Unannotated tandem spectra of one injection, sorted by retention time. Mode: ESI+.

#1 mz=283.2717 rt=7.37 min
{83.0916, 20.8}
{93.0757, 24.3}
{95.0914, 21.2}
{97.0704, 16.3}
{97.1065, 21.5}
{107.0909, 23.7}
{121.1067, 26.1}
{135.1217, 31.5}
{149.1378, 24.9}
{281.2509, 100.0}

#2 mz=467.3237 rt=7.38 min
{147.1225, 5.7}
{149.0998, 19.6}
{151.0803, 11.5}
{194.1318, 6.0}
{201.1662, 6.0}
{315.2278, 5.6}
{317.2475, 100.0}
{318.2513, 27.8}
{464.3073, 5.5}
{465.3004, 18.2}

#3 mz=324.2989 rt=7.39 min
{67.0608, 28.6}
{79.0605, 23.8}
{81.0759, 84.4}
{91.0597, 21.5}
{93.0751, 26.0}
{95.0911, 100.0}
{109.1061, 43.6}
{133.1056, 21.8}
{306.2820, 74.5}
{307.2693, 22.4}

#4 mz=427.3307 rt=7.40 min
{109.1063, 5.9}
{121.1052, 5.0}
{123.1221, 4.8}
{133.1063, 5.3}
{149.1361, 4.8}
{151.0798, 100.0}
{152.0840, 11.3}
{191.1113, 26.4}
{205.1257, 10.9}
{339.2252, 5.9}

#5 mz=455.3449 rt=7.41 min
{115.0417, 100.0}
{121.1062, 12.7}
{133.1050, 22.0}
{135.1196, 17.2}
{151.0812, 18.7}
{161.1375, 13.8}
{165.0961, 18.6}
{173.1390, 13.3}
{363.2885, 22.3}
{453.2592, 18.5}

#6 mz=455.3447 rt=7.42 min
{115.0415, 100.0}
{149.1021, 11.1}
{151.0792, 7.9}
{159.1248, 7.6}
{161.1358, 10.5}
{163.1510, 7.9}
{165.0937, 14.9}
{199.1420, 8.6}
{363.2892, 17.7}
{453.2645, 10.6}

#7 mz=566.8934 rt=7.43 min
{87.0514, 39.1}
{103.0436, 28.9}
{117.0962, 94.6}
{131.0741, 29.1}
{165.0962, 42.1}
{175.1367, 100.0}
{419.2254, 37.6}
{477.2707, 29.0}
{535.3109, 30.9}
{540.3648, 35.2}

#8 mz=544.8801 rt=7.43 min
{87.0511, 24.7}
{117.0960, 100.0}
{131.0766, 33.1}
{175.1375, 59.6}
{236.0766, 44.2}
{294.1203, 40.7}
{317.1603, 25.5}
{375.2027, 44.2}
{433.2419, 26.9}
{491.2879, 24.5}

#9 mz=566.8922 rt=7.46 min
{103.0446, 54.4}
{117.0965, 95.7}
{147.0710, 31.6}
{165.0947, 40.0}
{175.1375, 100.0}
{233.1799, 50.9}
{361.1875, 34.9}
{419.2300, 54.1}
{535.3051, 49.8}
{540.8592, 31.6}

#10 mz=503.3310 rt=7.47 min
{122.0321, 100.0}
{129.0759, 24.5}
{130.0545, 20.6}
{131.0753, 43.5}
{145.1059, 23.2}
{157.1045, 23.7}
{164.0420, 41.2}
{467.3113, 55.9}
{467.8141, 58.3}
{501.3575, 71.3}

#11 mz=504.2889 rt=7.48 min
{117.0949, 11.3}
{122.0314, 39.8}
{131.0881, 12.5}
{143.0909, 11.6}
{145.1053, 13.5}
{164.0401, 14.6}
{467.3108, 51.5}
{467.8146, 27.7}
{501.3568, 100.0}
{502.3635, 60.8}

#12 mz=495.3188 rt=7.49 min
{98.9895, 25.1}
{123.1211, 17.3}
{131.0758, 49.5}
{155.0145, 53.1}
{177.0947, 18.6}
{191.1104, 16.1}
{327.1778, 18.4}
{411.2543, 22.0}
{492.2831, 17.3}
{493.2940, 100.0}

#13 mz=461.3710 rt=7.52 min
{107.0911, 9.3}
{109.1067, 13.5}
{149.1023, 18.8}
{151.0777, 9.6}
{163.1162, 10.0}
{165.0957, 100.0}
{166.0974, 13.6}
{177.0960, 12.6}
{205.1268, 21.4}
{443.3576, 10.4}

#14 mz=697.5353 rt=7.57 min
{99.0868, 31.5}
{117.0957, 99.1}
{133.0906, 53.4}
{175.1387, 100.0}
{210.0470, 43.3}
{228.0549, 26.1}
{233.1780, 24.6}
{694.4245, 26.6}
{694.9135, 23.6}
{695.4200, 31.6}

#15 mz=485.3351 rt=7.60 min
{95.0917, 3.8}
{147.1212, 5.3}
{149.1317, 3.4}
{187.0402, 100.0}
{188.0443, 14.3}
{205.0519, 3.7}
{321.2783, 97.3}
{322.2824, 19.8}
{483.2677, 7.0}
{483.3745, 5.6}

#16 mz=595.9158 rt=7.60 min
{87.0496, 24.8}
{117.0961, 100.0}
{131.0742, 54.9}
{175.1361, 75.9}
{205.1110, 22.9}
{233.1779, 39.1}
{562.3699, 58.4}
{562.8754, 34.9}
{593.3549, 20.7}
{594.2889, 25.3}

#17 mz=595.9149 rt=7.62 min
{103.0461, 39.3}
{117.0956, 100.0}
{131.0756, 28.3}
{175.1363, 81.6}
{233.1781, 42.8}
{361.1853, 31.5}
{419.2274, 32.5}
{562.3718, 33.6}
{562.8716, 30.0}
{593.3439, 37.9}

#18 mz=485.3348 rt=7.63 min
{95.0924, 7.8}
{187.0409, 100.0}
{188.0442, 11.0}
{205.0488, 8.4}
{321.2791, 98.2}
{322.2847, 19.5}
{482.3597, 6.5}
{483.2741, 21.3}
{483.3473, 9.4}
{483.3843, 9.0}

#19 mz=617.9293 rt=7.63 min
{87.0482, 32.7}
{103.0451, 40.7}
{117.0964, 95.6}
{131.0749, 27.3}
{175.1373, 100.0}
{233.1782, 42.4}
{291.2237, 27.5}
{521.2962, 32.5}
{579.3417, 29.3}
{591.3951, 31.0}

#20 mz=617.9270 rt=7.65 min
{99.0861, 24.7}
{103.0435, 25.7}
{115.0791, 25.5}
{117.0963, 100.0}
{131.0742, 22.4}
{175.1384, 38.6}
{233.1790, 22.8}
{347.1684, 26.2}
{405.2065, 25.9}
{540.0060, 22.3}

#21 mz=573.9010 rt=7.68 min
{103.0441, 42.9}
{117.0965, 77.1}
{157.1265, 34.5}
{175.1375, 62.8}
{233.1763, 32.8}
{276.0678, 100.0}
{375.2010, 41.0}
{433.2408, 30.3}
{491.2846, 30.8}
{549.3255, 30.3}

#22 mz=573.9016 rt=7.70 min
{103.0443, 49.0}
{117.0963, 100.0}
{175.1372, 58.2}
{253.2215, 29.3}
{276.0686, 89.8}
{375.1990, 46.9}
{433.2438, 28.8}
{491.2838, 40.9}
{547.3644, 31.5}
{549.3290, 30.3}

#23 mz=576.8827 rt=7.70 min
{117.0960, 48.9}
{175.1368, 52.5}
{276.0671, 100.0}
{313.2043, 39.7}
{375.2021, 51.4}
{433.2425, 49.4}
{491.2811, 38.2}
{547.3680, 47.6}
{547.8643, 61.3}
{549.3264, 50.2}

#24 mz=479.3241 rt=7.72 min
{109.1068, 12.1}
{149.1000, 10.7}
{165.0959, 35.3}
{187.0416, 45.8}
{205.1228, 12.4}
{327.1952, 48.0}
{328.2006, 11.8}
{395.2586, 100.0}
{396.2608, 27.5}
{461.3072, 14.9}

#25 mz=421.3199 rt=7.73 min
{107.0912, 9.3}
{109.1071, 9.1}
{121.1065, 8.5}
{147.1208, 11.9}
{159.1230, 15.1}
{161.1363, 9.3}
{165.0956, 100.0}
{166.0975, 10.4}
{177.0957, 9.9}
{205.1247, 24.2}

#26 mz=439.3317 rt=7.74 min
{109.1065, 19.4}
{121.1070, 18.6}
{123.0486, 21.0}
{133.1059, 15.7}
{135.1221, 22.3}
{147.1216, 26.8}
{161.1369, 18.5}
{165.0953, 100.0}
{203.1834, 17.2}
{205.1260, 34.3}

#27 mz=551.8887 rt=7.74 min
{117.0595, 65.2}
{117.0953, 100.0}
{175.1364, 98.5}
{233.1800, 42.8}
{313.2008, 45.3}
{331.1749, 50.5}
{389.2223, 48.3}
{447.2660, 87.8}
{525.3567, 81.8}
{525.8572, 93.6}

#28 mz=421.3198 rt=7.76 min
{109.1062, 15.1}
{121.1074, 16.8}
{147.1211, 21.7}
{159.1217, 17.7}
{161.1379, 19.3}
{165.0956, 100.0}
{187.1500, 13.3}
{189.1671, 17.5}
{201.1675, 21.9}
{205.1269, 30.6}

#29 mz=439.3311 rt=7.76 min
{81.0764, 14.9}
{119.0910, 14.9}
{123.0490, 28.2}
{135.1225, 21.7}
{147.1213, 27.1}
{159.1221, 16.9}
{161.1357, 16.6}
{165.0958, 100.0}
{203.1829, 20.1}
{205.1262, 30.5}

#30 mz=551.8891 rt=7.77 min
{117.0596, 33.3}
{117.0973, 100.0}
{131.0753, 39.1}
{175.1384, 56.6}
{233.1775, 32.8}
{331.1760, 42.5}
{389.2145, 64.4}
{447.2658, 43.4}
{525.3568, 52.8}
{525.8548, 54.3}

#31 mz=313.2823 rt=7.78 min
{81.0755, 68.2}
{83.0915, 39.8}
{93.0755, 39.6}
{95.0911, 100.0}
{97.1067, 33.3}
{107.0902, 36.3}
{109.1062, 51.9}
{121.1062, 47.5}
{133.1055, 37.1}
{149.1378, 37.5}

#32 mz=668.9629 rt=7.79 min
{103.0446, 23.7}
{115.0808, 35.2}
{117.0962, 100.0}
{131.0761, 23.5}
{175.1379, 87.7}
{233.1780, 25.8}
{348.2893, 31.3}
{391.1953, 22.2}
{623.3649, 29.7}
{665.4445, 23.9}

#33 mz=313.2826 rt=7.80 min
{81.0759, 52.8}
{83.0916, 34.4}
{93.0754, 38.3}
{95.0912, 100.0}
{107.0909, 38.7}
{109.1066, 56.4}
{121.1060, 38.8}
{133.1059, 35.6}
{135.1215, 38.8}
{147.1219, 31.7}

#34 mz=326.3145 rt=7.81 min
{81.0757, 17.2}
{83.0910, 28.4}
{93.0747, 20.2}
{95.0908, 34.0}
{107.0912, 22.1}
{109.1064, 21.3}
{121.1064, 41.0}
{135.1205, 25.2}
{308.2986, 100.0}
{309.2826, 63.8}

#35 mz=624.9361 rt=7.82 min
{103.0435, 24.5}
{117.0965, 80.1}
{175.1373, 54.0}
{233.1793, 33.2}
{389.2510, 19.1}
{419.2292, 19.7}
{621.4679, 25.8}
{622.0275, 100.0}
{622.4727, 22.7}
{623.0323, 19.9}

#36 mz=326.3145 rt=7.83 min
{69.0769, 23.0}
{81.0755, 19.3}
{83.0903, 20.2}
{95.0918, 35.2}
{97.1065, 27.1}
{121.1068, 36.3}
{135.1203, 32.2}
{149.1368, 18.8}
{308.2987, 100.0}
{309.2835, 61.9}

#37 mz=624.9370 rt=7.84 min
{87.0496, 21.6}
{103.0435, 45.0}
{117.0962, 79.3}
{157.1098, 20.6}
{175.1374, 66.7}
{233.1789, 32.1}
{419.2275, 24.1}
{535.3110, 22.7}
{593.3521, 21.4}
{622.0303, 100.0}

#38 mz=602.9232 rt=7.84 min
{103.0443, 49.4}
{117.0963, 100.0}
{165.0954, 36.6}
{175.1375, 79.6}
{233.1786, 43.5}
{375.2012, 34.8}
{433.2415, 32.2}
{491.2845, 36.0}
{549.3250, 30.9}
{576.3903, 36.8}

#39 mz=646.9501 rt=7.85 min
{99.0867, 26.7}
{103.0439, 32.5}
{117.0955, 100.0}
{131.0761, 42.9}
{175.1373, 59.6}
{405.2089, 28.9}
{471.3817, 36.3}
{579.3306, 26.6}
{637.3806, 34.9}
{643.4309, 39.6}

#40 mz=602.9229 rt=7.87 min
{99.0847, 47.9}
{103.0444, 51.5}
{117.0960, 100.0}
{175.1381, 79.8}
{233.1792, 38.4}
{375.2027, 36.4}
{389.2544, 37.5}
{433.2406, 39.4}
{491.2852, 36.5}
{549.3274, 36.6}

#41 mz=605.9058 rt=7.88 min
{103.0447, 55.6}
{117.0967, 100.0}
{165.0945, 80.9}
{175.1365, 52.2}
{233.1783, 43.1}
{313.2015, 37.8}
{433.2460, 50.1}
{491.2867, 42.8}
{549.3220, 52.6}
{576.3911, 57.7}

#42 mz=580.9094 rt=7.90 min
{117.0605, 53.7}
{117.0960, 100.0}
{175.1372, 70.7}
{233.1784, 45.7}
{389.2201, 51.7}
{447.2608, 58.2}
{505.3034, 52.0}
{554.3766, 63.9}
{554.8730, 50.0}
{563.3400, 51.2}

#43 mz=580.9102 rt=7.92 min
{99.0854, 30.4}
{117.0597, 56.2}
{117.0957, 100.0}
{175.1380, 88.0}
{233.1767, 45.4}
{389.2172, 55.8}
{447.2567, 63.3}
{505.3010, 44.1}
{554.3726, 61.0}
{554.8730, 44.3}

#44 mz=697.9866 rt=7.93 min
{103.0439, 35.8}
{117.0954, 100.0}
{131.0752, 21.4}
{157.1262, 21.7}
{175.1384, 66.4}
{233.1784, 48.9}
{447.2913, 21.4}
{507.2766, 21.8}
{681.4055, 24.1}
{694.4663, 21.9}

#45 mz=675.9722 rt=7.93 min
{87.0493, 20.7}
{99.0861, 29.1}
{103.0445, 33.4}
{108.0911, 25.8}
{117.0959, 100.0}
{131.0750, 23.5}
{157.1265, 26.6}
{175.1375, 81.5}
{233.1779, 39.8}
{637.3742, 20.3}

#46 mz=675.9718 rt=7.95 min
{99.0860, 30.0}
{103.0433, 39.5}
{115.0806, 23.6}
{117.0958, 100.0}
{157.1261, 27.4}
{175.1365, 71.1}
{186.1273, 23.2}
{233.1794, 36.4}
{463.2570, 24.8}
{637.3794, 24.9}

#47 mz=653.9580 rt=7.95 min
{103.0442, 29.1}
{117.0961, 100.0}
{157.1099, 21.1}
{157.1263, 28.2}
{175.1365, 61.0}
{233.1783, 35.6}
{477.2681, 23.5}
{535.3069, 24.3}
{593.3514, 24.9}
{651.3948, 32.8}

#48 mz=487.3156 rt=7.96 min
{95.0914, 6.4}
{123.1218, 6.8}
{133.1057, 5.3}
{135.1207, 5.6}
{197.0848, 100.0}
{198.0883, 11.1}
{219.1051, 6.1}
{231.1045, 11.1}
{235.0995, 5.2}
{237.1146, 9.5}

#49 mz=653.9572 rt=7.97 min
{103.0439, 46.4}
{117.0962, 100.0}
{157.1249, 27.0}
{175.1381, 61.6}
{233.1781, 50.9}
{313.2001, 26.0}
{419.2271, 42.1}
{477.2690, 31.9}
{535.3118, 38.2}
{651.3932, 37.1}

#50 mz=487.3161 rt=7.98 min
{95.0911, 7.6}
{151.0800, 7.0}
{197.0849, 100.0}
{198.0875, 15.1}
{231.1058, 12.7}
{237.1171, 5.9}
{263.1327, 7.9}
{484.3852, 10.8}
{485.3274, 6.8}
{485.3641, 8.9}

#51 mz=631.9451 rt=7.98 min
{103.0445, 47.2}
{117.0958, 100.0}
{157.1276, 28.0}
{175.1370, 75.2}
{233.1782, 41.1}
{375.2018, 36.5}
{433.2427, 40.1}
{491.2818, 36.9}
{549.3229, 33.5}
{607.3701, 29.0}

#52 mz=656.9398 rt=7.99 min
{103.0434, 59.8}
{117.0958, 100.0}
{131.0757, 46.0}
{175.1370, 80.0}
{233.1780, 44.2}
{389.2527, 34.6}
{477.2634, 35.7}
{535.3063, 38.4}
{593.3545, 37.3}
{651.3912, 50.2}

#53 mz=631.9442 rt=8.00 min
{87.0503, 36.3}
{103.0433, 40.4}
{115.0801, 34.0}
{117.0959, 100.0}
{175.1370, 72.1}
{233.1776, 34.2}
{375.2014, 34.2}
{433.2437, 45.6}
{491.2834, 33.1}
{607.3678, 41.1}

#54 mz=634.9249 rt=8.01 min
{103.0442, 61.7}
{117.0961, 100.0}
{131.0762, 93.4}
{175.1367, 77.9}
{186.1300, 38.4}
{233.1776, 49.8}
{389.2554, 47.0}
{433.2400, 43.6}
{491.2831, 39.4}
{607.3723, 38.6}

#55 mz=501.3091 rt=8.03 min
{107.0920, 2.1}
{174.0175, 1.3}
{197.0805, 1.9}
{481.3238, 1.3}
{498.3304, 3.9}
{498.3697, 5.8}
{499.3416, 100.0}

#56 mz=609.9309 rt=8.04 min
{117.0610, 41.8}
{117.0956, 100.0}
{157.1275, 43.8}
{175.1383, 73.5}
{233.1782, 43.4}
{447.2599, 62.3}
{505.3014, 35.6}
{563.3430, 49.5}
{583.3955, 39.9}
{583.8960, 36.3}

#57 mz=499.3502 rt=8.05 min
{89.0669, 6.2}
{177.0927, 5.0}
{276.1747, 7.5}
{459.2878, 9.2}
{481.3343, 19.6}
{482.3368, 5.9}
{483.3461, 6.1}
{497.3603, 100.0}

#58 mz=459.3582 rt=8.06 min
{135.1225, 7.2}
{149.1001, 12.9}
{162.0265, 19.1}
{163.1160, 9.7}
{165.0956, 100.0}
{166.0986, 14.0}
{177.0949, 12.4}
{191.1114, 11.9}
{205.1256, 15.8}
{457.3514, 55.6}

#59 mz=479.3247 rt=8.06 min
{109.1077, 17.3}
{133.1071, 15.5}
{135.1222, 24.7}
{165.0959, 100.0}
{177.0947, 15.3}
{187.0799, 20.4}
{197.0858, 28.8}
{205.1271, 18.6}
{413.3448, 15.5}
{477.2995, 46.5}

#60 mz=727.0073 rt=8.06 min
{87.0493, 21.7}
{99.0866, 21.1}
{103.0445, 21.5}
{117.0956, 100.0}
{157.1085, 19.8}
{157.1271, 28.6}
{175.1369, 82.3}
{186.1284, 24.4}
{233.1788, 36.5}
{681.4057, 19.8}

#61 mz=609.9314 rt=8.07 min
{87.0499, 38.3}
{99.0854, 53.3}
{117.0589, 47.7}
{117.0957, 100.0}
{131.0758, 46.9}
{175.1374, 56.9}
{326.2185, 47.2}
{447.2612, 43.6}
{583.4003, 47.0}
{607.4259, 41.4}

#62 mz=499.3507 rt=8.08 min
{89.0665, 9.9}
{163.0771, 12.4}
{177.0895, 10.9}
{276.1721, 10.9}
{372.2219, 10.6}
{459.2874, 9.8}
{481.3296, 18.6}
{496.3076, 11.0}
{496.3458, 7.3}
{497.3610, 100.0}

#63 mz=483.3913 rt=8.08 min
{187.0418, 5.2}
{321.2776, 10.3}
{395.2980, 3.2}
{399.3291, 7.4}
{437.3018, 3.2}
{451.3525, 4.7}
{453.3746, 3.9}
{480.3153, 9.2}
{481.2583, 45.1}
{481.3673, 100.0}

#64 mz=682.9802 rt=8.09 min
{103.0445, 28.9}
{117.0962, 100.0}
{157.1073, 26.1}
{157.1276, 38.2}
{175.1380, 81.3}
{233.1781, 48.2}
{389.2526, 26.6}
{419.2260, 25.3}
{477.2680, 30.2}
{651.3914, 25.4}

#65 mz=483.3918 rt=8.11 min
{162.0294, 5.6}
{187.0415, 27.2}
{321.2779, 10.1}
{399.3258, 8.4}
{453.3740, 26.1}
{454.3774, 12.0}
{465.3766, 6.9}
{480.3158, 8.0}
{481.2595, 20.1}
{481.3672, 100.0}

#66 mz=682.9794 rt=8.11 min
{103.0436, 32.9}
{115.0804, 25.0}
{117.0961, 100.0}
{157.1085, 24.8}
{175.1368, 77.2}
{205.1107, 24.6}
{233.1781, 52.2}
{447.2977, 24.6}
{593.3537, 28.8}
{651.3938, 26.8}

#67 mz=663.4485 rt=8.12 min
{103.0445, 50.0}
{117.0963, 100.0}
{175.1372, 80.5}
{233.1797, 34.7}
{389.2543, 46.6}
{433.2422, 53.9}
{491.2850, 46.7}
{549.3250, 48.4}
{607.3688, 46.0}
{661.4624, 54.8}

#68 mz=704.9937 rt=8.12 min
{99.0859, 26.7}
{103.0446, 33.6}
{117.0964, 100.0}
{131.0753, 38.2}
{157.1276, 28.0}
{175.1360, 40.7}
{233.1775, 33.2}
{521.2947, 24.3}
{701.4761, 58.6}
{701.9650, 33.6}

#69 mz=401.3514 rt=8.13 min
{95.0909, 9.4}
{97.0702, 61.0}
{109.0700, 100.0}
{121.1057, 9.9}
{123.0854, 17.8}
{147.1215, 9.1}
{149.1374, 9.7}
{177.1318, 10.2}
{299.2407, 18.2}
{383.3335, 27.4}

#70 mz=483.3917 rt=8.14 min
{123.0458, 2.7}
{187.0405, 5.1}
{331.2613, 2.4}
{409.3117, 4.8}
{453.3728, 8.8}
{454.3788, 2.7}
{480.2843, 3.4}
{481.2608, 6.2}
{481.2866, 6.0}
{481.3676, 100.0}

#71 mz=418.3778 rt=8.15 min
{107.0909, 39.6}
{121.1065, 46.8}
{135.1222, 53.3}
{147.1211, 46.1}
{149.1383, 47.1}
{161.1371, 81.3}
{367.3375, 35.5}
{382.3467, 35.9}
{400.3613, 100.0}
{401.3630, 36.0}

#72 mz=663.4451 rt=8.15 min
{103.0438, 52.4}
{117.0958, 100.0}
{157.1121, 35.5}
{175.1361, 66.3}
{233.1797, 60.1}
{389.2523, 56.1}
{433.2408, 47.4}
{491.2824, 55.6}
{549.3281, 38.0}
{607.3678, 50.7}

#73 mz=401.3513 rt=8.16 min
{95.0909, 9.7}
{97.0703, 66.7}
{109.0700, 100.0}
{109.1060, 8.8}
{121.1061, 8.8}
{123.0854, 17.9}
{135.1215, 9.1}
{177.1319, 10.1}
{299.2407, 12.7}
{383.3337, 26.2}

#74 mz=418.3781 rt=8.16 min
{93.0756, 28.2}
{107.0916, 32.0}
{123.1234, 29.4}
{135.1207, 41.5}
{147.1232, 42.1}
{149.1351, 26.7}
{159.1226, 35.7}
{161.1389, 44.3}
{382.3499, 42.6}
{400.3600, 100.0}

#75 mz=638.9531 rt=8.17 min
{117.0592, 27.8}
{117.0963, 100.0}
{157.1261, 27.1}
{175.1380, 83.8}
{233.1780, 52.1}
{389.2181, 35.9}
{447.2606, 42.6}
{505.3022, 41.5}
{581.2433, 62.5}
{612.4187, 45.8}

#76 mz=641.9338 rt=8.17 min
{117.0592, 39.0}
{117.0959, 100.0}
{175.1369, 72.2}
{313.2009, 37.4}
{447.2591, 50.4}
{447.2869, 36.1}
{505.3026, 53.1}
{563.3459, 39.0}
{612.4173, 43.6}
{621.3822, 36.7}

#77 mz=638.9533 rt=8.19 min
{115.0804, 35.6}
{117.0595, 36.0}
{117.0965, 100.0}
{157.1293, 32.6}
{175.1376, 61.3}
{233.1796, 39.7}
{447.2614, 30.5}
{505.3044, 35.6}
{581.2480, 52.5}
{612.9187, 34.1}

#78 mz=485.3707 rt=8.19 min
{187.0412, 3.2}
{192.0538, 3.2}
{482.3696, 9.1}
{483.2725, 3.0}
{483.3821, 100.0}

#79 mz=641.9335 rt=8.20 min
{117.0966, 100.0}
{175.1360, 50.8}
{233.1785, 43.8}
{313.2009, 38.1}
{389.2195, 36.2}
{447.2582, 42.5}
{505.3036, 44.4}
{563.3453, 34.4}
{612.4215, 44.6}
{621.3849, 40.5}

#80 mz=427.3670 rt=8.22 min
{137.1027, 5.9}
{149.1009, 9.7}
{163.1152, 8.9}
{165.0954, 100.0}
{166.0999, 7.6}
{177.0960, 11.3}
{191.1103, 8.9}
{203.1109, 6.6}
{205.1260, 16.4}
{219.1420, 8.1}

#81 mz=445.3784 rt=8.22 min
{149.1011, 10.7}
{165.0958, 100.0}
{166.0996, 14.9}
{177.0951, 13.4}
{191.1113, 10.1}
{203.1112, 8.7}
{203.1476, 7.3}
{205.1264, 22.5}
{231.1424, 8.6}
{427.3586, 12.3}

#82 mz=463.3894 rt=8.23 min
{149.1012, 10.2}
{163.1161, 8.3}
{165.0956, 100.0}
{166.0987, 13.0}
{177.0955, 16.0}
{191.1103, 12.3}
{203.1102, 9.8}
{205.1269, 21.3}
{219.1423, 8.6}
{427.3593, 24.4}

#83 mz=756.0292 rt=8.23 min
{87.0507, 24.6}
{117.0963, 100.0}
{157.1086, 39.6}
{157.1254, 37.5}
{175.1376, 77.8}
{233.1775, 35.4}
{389.2541, 24.7}
{447.2943, 26.2}
{681.4018, 25.4}
{739.4462, 25.3}

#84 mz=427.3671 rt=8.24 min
{137.1003, 4.8}
{149.1008, 12.9}
{163.1156, 8.2}
{165.0955, 100.0}
{166.0993, 12.0}
{177.0947, 14.4}
{191.1120, 12.9}
{203.1110, 9.1}
{205.1257, 19.4}
{219.1405, 5.9}

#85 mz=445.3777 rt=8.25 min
{149.1022, 18.2}
{163.1171, 9.1}
{165.0954, 100.0}
{166.0984, 10.9}
{177.0956, 18.4}
{191.1114, 10.1}
{203.1102, 13.9}
{205.1260, 19.9}
{231.1432, 7.9}
{427.3595, 10.9}

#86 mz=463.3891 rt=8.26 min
{149.1012, 11.6}
{163.1162, 10.3}
{165.0956, 100.0}
{166.0990, 11.2}
{177.0947, 16.5}
{191.1108, 13.1}
{203.1122, 8.5}
{205.1275, 23.7}
{427.3583, 21.5}
{428.3651, 7.7}

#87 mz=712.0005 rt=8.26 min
{99.0856, 26.0}
{103.0442, 33.0}
{115.0793, 28.9}
{117.0964, 100.0}
{157.1267, 36.9}
{175.1374, 66.0}
{186.1279, 28.6}
{233.1779, 37.3}
{593.3544, 30.3}
{709.4350, 27.5}

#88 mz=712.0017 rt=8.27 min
{103.0428, 32.4}
{115.0802, 28.8}
{117.0960, 100.0}
{175.1374, 80.1}
{233.1785, 40.6}
{361.1862, 26.7}
{389.2514, 29.3}
{419.2307, 27.6}
{651.3926, 32.5}
{709.4356, 28.6}

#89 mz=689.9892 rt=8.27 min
{103.0444, 27.7}
{108.0918, 27.8}
{115.0801, 24.4}
{117.0964, 100.0}
{157.1270, 34.6}
{161.0842, 21.9}
{175.1382, 73.2}
{233.1788, 43.9}
{433.2424, 25.6}
{665.4086, 24.1}

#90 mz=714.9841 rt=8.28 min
{117.0957, 100.0}
{175.1369, 68.3}
{186.1278, 54.9}
{233.1778, 44.0}
{389.2557, 56.4}
{447.2956, 51.8}
{535.3126, 46.6}
{593.3495, 48.3}
{651.3944, 46.8}
{709.4343, 46.9}

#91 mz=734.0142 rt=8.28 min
{87.0486, 27.8}
{103.0453, 39.4}
{117.0961, 100.0}
{157.1277, 41.4}
{175.1376, 100.0}
{233.1797, 51.3}
{306.2851, 32.3}
{389.2529, 32.4}
{637.3803, 32.1}
{730.4820, 36.0}

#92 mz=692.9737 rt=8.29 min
{99.0855, 40.9}
{117.0960, 100.0}
{175.1369, 85.0}
{186.1285, 40.6}
{233.1781, 39.0}
{389.2506, 41.2}
{433.2444, 37.1}
{447.2961, 39.7}
{491.2841, 46.3}
{607.3719, 50.6}

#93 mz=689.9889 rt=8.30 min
{99.0864, 31.1}
{103.0442, 35.0}
{117.0971, 100.0}
{157.1268, 42.7}
{175.1374, 80.7}
{233.1793, 44.8}
{375.2032, 32.3}
{433.2443, 35.9}
{491.2849, 34.2}
{665.4065, 37.3}

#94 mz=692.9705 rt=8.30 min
{103.0451, 65.4}
{117.0966, 100.0}
{175.1372, 60.3}
{389.2544, 47.1}
{433.2457, 67.8}
{447.2950, 47.6}
{491.2816, 50.5}
{549.3249, 55.9}
{607.3690, 59.6}
{665.4098, 52.9}

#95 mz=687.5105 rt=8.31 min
{115.0808, 45.8}
{117.0964, 100.0}
{157.1102, 50.2}
{175.1373, 89.5}
{233.1798, 58.8}
{375.2010, 41.6}
{389.2541, 46.5}
{447.2961, 39.4}
{665.4078, 50.4}
{685.4560, 49.8}

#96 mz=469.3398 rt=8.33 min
{187.0405, 100.0}
{188.0427, 12.3}
{205.0514, 5.5}

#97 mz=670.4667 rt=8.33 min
{117.0599, 27.9}
{117.0963, 100.0}
{157.1273, 40.1}
{175.1361, 56.4}
{233.1774, 36.2}
{389.2178, 28.3}
{389.2563, 35.6}
{505.3062, 30.2}
{505.3387, 26.3}
{621.3878, 34.8}

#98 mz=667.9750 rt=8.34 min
{108.0926, 37.4}
{115.0812, 43.8}
{117.0609, 53.5}
{117.0951, 100.0}
{157.1277, 54.1}
{175.1379, 82.5}
{233.1767, 39.6}
{505.3002, 40.1}
{563.3433, 40.8}
{665.4738, 43.8}

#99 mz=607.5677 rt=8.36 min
{109.1068, 9.3}
{149.1376, 11.8}
{163.1531, 9.3}
{189.1678, 9.8}
{203.1829, 10.8}
{243.2149, 11.0}
{257.2296, 11.1}
{285.2603, 13.0}
{369.3548, 100.0}
{370.3575, 32.8}

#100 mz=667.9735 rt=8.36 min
{99.0851, 37.1}
{115.0790, 33.1}
{117.0608, 41.6}
{117.0960, 100.0}
{157.1271, 45.6}
{175.1379, 76.7}
{233.1786, 50.2}
{389.2509, 36.4}
{563.3407, 34.7}
{621.3846, 45.9}

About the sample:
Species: Mus musculus
Instrument: impact
Sample: material: feces; extract: 50% methanol; method: LC-MS C18 positive ESI, maXis Impact; time: day 35 post-infection; health: Chagas disease (infected); infection phase: post; treatment: Trypanosoma cruzi infection (CL+Luc); latitude and longitude as deposited: 32.84 N, 117.26 W
Keywords: Chagas, fecal, Trypanosoma cruzi
Repository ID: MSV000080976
